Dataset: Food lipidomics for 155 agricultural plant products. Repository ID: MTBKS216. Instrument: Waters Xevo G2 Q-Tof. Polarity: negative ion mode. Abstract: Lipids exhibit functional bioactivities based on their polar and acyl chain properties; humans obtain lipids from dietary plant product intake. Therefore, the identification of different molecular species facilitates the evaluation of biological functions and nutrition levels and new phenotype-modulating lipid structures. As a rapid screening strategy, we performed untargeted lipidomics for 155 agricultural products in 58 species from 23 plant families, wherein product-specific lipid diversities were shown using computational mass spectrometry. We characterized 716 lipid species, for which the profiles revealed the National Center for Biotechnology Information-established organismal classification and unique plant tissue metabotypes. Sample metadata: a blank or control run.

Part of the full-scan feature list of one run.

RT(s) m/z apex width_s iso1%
415 791.421 1.4e2 2 -
416 769.431 1.4e2 2 -
416 199.806 2.6e2 3 -
416 162.838 1.5e2 1 -
417 160.847 1.2e2 1 -
417 669.449 3.9e2 1 -
417 151.054 1.3e2 3 -
417 286.755 9.6e1 5 -
417 699.495 9.3e1 4 -
418 148.052 2.7e2 1 -
418 120.023 1.0e2 1 -
418 106.040 3.2e2 2 -
418 194.928 1.3e2 2 -
418 182.833 2.0e2 2 -
418 123.054 1.8e2 2 -
418 120.057 1.1e2 3 -
418 769.446 1.1e2 2 -
419 699.507 1.9e2 2 -
420 142.879 1.8e2 2 -
420 107.026 9.7e1 3 -
420 219.846 3.2e2 2 -
421 146.968 1.5e2 1 -
421 691.420 1.4e2 3 -
421 320.717 3.8e2 7 -
421 138.024 9.9e1 1 -
421 696.470 2.4e2 3 -
421 160.843 1.7e2 5 -
421 322.717 3.8e2 2 -
421 110.043 1.6e2 1 -
422 127.051 1.2e2 2 -
422 324.712 1.9e2 2 -
422 194.927 1.4e2 2 -
422 326.708 1.6e2 2 -
422 137.009 1.6e2 1 -
422 121.033 1.2e2 2 -
423 142.884 3.4e2 3 -
423 318.724 2.2e2 2 -
423 670.458 1.7e2 5 -
423 146.967 1.9e2 1 -
423 257.818 1.8e2 3 -
